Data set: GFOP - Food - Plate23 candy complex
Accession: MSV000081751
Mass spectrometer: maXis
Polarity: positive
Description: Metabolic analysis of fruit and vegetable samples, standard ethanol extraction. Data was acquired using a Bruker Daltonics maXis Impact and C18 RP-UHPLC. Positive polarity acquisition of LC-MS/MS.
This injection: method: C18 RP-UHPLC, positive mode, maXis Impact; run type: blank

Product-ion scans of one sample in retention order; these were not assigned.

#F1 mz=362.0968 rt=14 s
127.0372:128 145.0477:58 158.9959:60 177.0051:50 182.0329:47 185.0414:221 189.0064:48 191.0387:113 200.0415:70 201.0070:62 203.0522:999 219.0161:83 261.0282:114 279.0392:81

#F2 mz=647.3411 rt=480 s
184.0687:47 527.3926:52 647.3433:999

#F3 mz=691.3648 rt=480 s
575.5004:45 691.3659:999

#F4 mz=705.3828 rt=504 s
184.0723:361 185.0757:36 705.3835:999

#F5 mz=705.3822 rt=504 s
184.0717:371 185.0798:38 705.3843:999

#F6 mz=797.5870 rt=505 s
146.9802:341 184.0720:999 185.0753:61 599.4920:66 603.5401:79 625.5225:98 626.5164:58 749.5065:126 750.5157:62 782.5748:75 786.6095:83 787.6069:65 794.4447:151 795.4421:84

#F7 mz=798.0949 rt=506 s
146.9806:469 184.0723:999 185.0786:71 504.3429:87 601.5159:77 603.5355:93 625.5140:193 626.5135:79 749.5024:164 780.5471:119 782.5756:71 786.6042:169 794.4298:80 795.4407:108

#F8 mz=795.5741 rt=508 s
146.9815:508 184.0713:999 185.0756:96 504.3482:233 603.5343:153 604.5320:89 623.5065:93 625.5147:254 749.5045:171 750.5060:125 780.5499:215 781.5536:96 786.5944:156 793.4296:150

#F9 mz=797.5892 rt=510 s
146.9802:438 184.0722:999 185.0762:91 504.3453:69 599.4989:61 601.5140:80 603.5295:109 625.5141:141 626.5224:63 722.4688:61 749.5083:156 780.5491:62 782.5617:91 786.6028:98

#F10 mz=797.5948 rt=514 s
146.9815:321 184.0717:999 185.0763:75 502.3311:76 504.3461:102 601.5203:66 603.5329:89 625.5211:113 626.5220:73 747.4884:83 749.5143:136 780.5583:64 782.5688:90 786.5939:101

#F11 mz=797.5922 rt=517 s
146.9798:351 184.0729:999 185.0710:97 504.3566:59 601.5183:68 603.5344:104 625.5175:127 749.5123:150 750.5117:71 780.5500:61 781.5558:61 782.5631:98 784.5761:54 786.5970:83

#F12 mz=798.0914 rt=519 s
86.0945:56 146.9807:227 184.0724:999 185.0783:60 504.3488:93 603.5335:56 625.5147:120 723.4993:52 747.4954:59 749.5080:119 750.5109:69 782.5649:92 786.6003:99 787.6047:62
